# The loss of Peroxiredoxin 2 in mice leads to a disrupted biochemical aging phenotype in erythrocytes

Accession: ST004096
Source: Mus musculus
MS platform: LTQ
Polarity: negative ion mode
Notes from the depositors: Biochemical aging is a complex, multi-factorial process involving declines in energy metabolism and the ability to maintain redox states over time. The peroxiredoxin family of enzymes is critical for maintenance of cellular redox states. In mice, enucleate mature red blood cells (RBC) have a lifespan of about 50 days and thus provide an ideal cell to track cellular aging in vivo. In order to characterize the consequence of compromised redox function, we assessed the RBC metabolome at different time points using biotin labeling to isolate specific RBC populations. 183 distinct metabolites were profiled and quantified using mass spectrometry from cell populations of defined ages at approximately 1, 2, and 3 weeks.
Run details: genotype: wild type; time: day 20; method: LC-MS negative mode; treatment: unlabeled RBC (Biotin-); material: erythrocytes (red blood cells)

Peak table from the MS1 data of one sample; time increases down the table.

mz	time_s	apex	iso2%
700.8	262	1.3e3	-
144.2	262	4.3e3	-
248.2	262	3.9e3	-
639.6	262	3.1e3	-
274.2	262	2.3e3	-
268.2	262	1.9e3	-
555.4	262	1.8e3	-
807.4	262	1.7e3	-
616.4	262	1.6e3	-
322.5	262	1.5e3	-
655.6	262	1.4e3	-
258.4	262	2.3e3	-
818.6	262	1.7e3	-
723.7	262	1.5e3	-
641.0	263	2.3e3	-
661.9	263	1.9e3	-
416.9	263	1.6e3	-
471.5	263	1.6e3	-
576.7	263	1.6e3	-
584.5	263	1.5e3	-
546.1	263	1.4e3	-
417.3	264	2.6e3	-
371.7	264	1.8e3	-
425.6	264	1.8e3	-
365.1	264	1.6e3	-
345.9	264	1.6e3	-
583.5	264	1.6e3	-
374.8	264	5.3e3	-
363.4	264	2.5e3	-
370.8	264	2.3e3	-
674.3	264	2.0e3	-
480.7	264	1.9e3	-
372.0	264	1.8e3	-
500.4	264	1.7e3	-
555.8	264	1.5e3	-
386.2	264	1.4e3	-
372.7	265	3.5e3	-
272.9	265	2.7e3	-
473.6	265	1.7e3	-
414.6	265	1.5e3	-
514.8	265	1.4e3	-
368.5	265	1.4e3	-
348.3	265	1.4e3	-
469.1	265	1.3e3	-
479.9	265	1.6e3	-
366.5	265	1.5e3	-
468.1	265	1.4e3	-
692.2	265	1.3e3	-
302.2	265	1.3e3	-
228.4	266	1.0e4	-
524.4	266	3.1e3	-
343.2	266	2.5e3	-
289.0	266	2.2e3	-
392.6	266	1.7e3	-
540.1	266	1.4e3	-
446.4	266	1.4e3	-
492.6	266	1.3e3	-
206.2	266	4.2e3	-
439.8	266	2.2e3	-
495.5	266	2.1e3	-
385.6	266	1.6e3	-
426.8	266	1.6e3	-
448.6	266	1.6e3	-
626.5	266	1.3e3	-
286.7	266	4.3e3	-
484.6	266	2.5e3	-
268.5	266	2.3e3	-
581.6	266	1.9e3	-
404.2	266	1.5e3	-
342.2	266	1.4e3	-
257.2	267	6.3e3	-
314.6	267	2.7e3	-
452.8	267	1.7e3	-
507.1	267	1.4e3	-
351.4	267	1.4e3	-
361.9	267	8.2e3	-
262.2	267	5.2e3	-
431.9	267	4.0e3	-
331.8	267	3.1e3	-
347.2	267	2.9e3	-
515.7	267	2.5e3	-
263.2	267	2.0e3	-
324.6	267	1.5e3	-
472.5	267	1.4e3	-
239.2	268	1.1e4	-
393.0	268	1.6e3	-
272.3	268	1.4e3	-
305.2	268	1.4e3	-
378.4	268	1.4e3	-
300.8	268	3.1e3	-
433.5	268	1.7e3	-
482.3	269	1.6e3	-
743.3	269	1.6e3	-
543.8	269	1.5e3	-
375.4	269	1.5e3	-
477.5	269	1.4e3	-
357.2	269	2.8e3	-
818.2	269	2.4e3	-
393.7	269	1.8e3	-
462.5	269	1.8e3	-
483.1	269	1.5e3	-
562.9	269	1.5e3	-
427.7	269	1.3e3	-
529.3	269	1.3e3	-
452.2	270	1.8e3	-
575.4	270	1.5e3	-
430.4	270	1.4e3	-
618.7	270	1.4e3	-
451.0	270	1.3e3	-
363.7	270	2.3e3	-
481.2	270	2.1e3	-
478.1	270	2.1e3	-
434.7	270	2.0e3	-
424.6	270	1.8e3	-
576.5	270	1.8e3	-
523.0	270	1.7e3	-
376.5	270	1.6e3	-
420.7	270	1.6e3	-
525.6	270	1.3e3	-
354.5	271	2.2e3	-
657.4	271	2.0e3	-
407.7	271	1.8e3	-
447.3	271	1.8e3	-
371.1	271	1.7e3	-
629.9	271	1.5e3	-
428.9	271	1.5e3	-
293.2	271	6.5e3	-
416.9	271	2.0e3	-
479.2	271	2.0e3	-
415.4	271	1.5e3	-
584.7	271	1.4e3	-
414.3	271	1.4e3	-
304.4	271	1.3e3	-
440.1	271	3.9e3	-
373.0	271	2.5e3	-
344.1	271	2.5e3	-
343.1	271	2.3e3	-
439.0	271	1.7e3	-
454.3	271	1.6e3	-
376.0	271	1.5e3	-
607.8	271	1.3e3	-
457.2	272	1.4e4	14
268.3	272	3.3e3	-
646.6	272	2.6e3	-
412.8	272	2.4e3	-
528.2	272	1.9e3	-
441.7	272	1.8e3	-
432.5	272	1.4e3	-
501.7	272	1.3e3	-
144.3	272	6.2e3	-
577.9	272	3.9e3	-
330.1	272	2.9e3	-
365.4	272	2.7e3	-
303.3	272	2.4e3	-
266.4	272	2.1e3	-
456.1	272	2.0e3	-
524.8	272	2.0e3	-
640.9	272	1.9e3	-
464.7	272	1.6e3	-
369.8	272	1.6e3	-
390.4	272	1.5e3	-
311.2	273	1.1e4	-
314.9	273	2.3e3	-
468.5	273	2.0e3	-
476.3	273	2.0e3	-
352.0	273	1.9e3	-
461.5	273	1.7e3	-
446.4	273	1.7e3	-
620.6	273	1.6e3	-
586.3	273	1.4e3	-
436.1	273	1.4e3	-
537.5	273	1.4e3	-
312.3	273	5.3e3	-
249.2	273	2.3e3	-
308.4	273	1.8e3	-
428.6	273	1.6e3	-
324.3	273	1.6e3	-
688.4	273	1.5e3	-
360.4	273	1.4e3	-
174.3	274	9.7e3	-
332.5	274	1.9e3	-
423.9	274	1.6e3	-
314.3	274	1.6e3	-
552.6	274	1.4e3	-
443.6	274	1.4e3	-
322.3	274	1.3e3	-
578.9	274	1.3e3	-
440.6	274	5.9e3	-
546.3	274	2.6e3	-
326.4	274	2.4e3	-
357.7	274	1.9e3	-
482.8	274	1.8e3	-
705.0	274	1.7e3	-
623.7	274	1.4e3	-
469.5	274	1.3e3	-
458.2	275	4.0e3	-
478.6	275	2.4e3	-
460.5	275	2.4e3	-
633.4	275	2.4e3	-
706.3	275	2.3e3	-
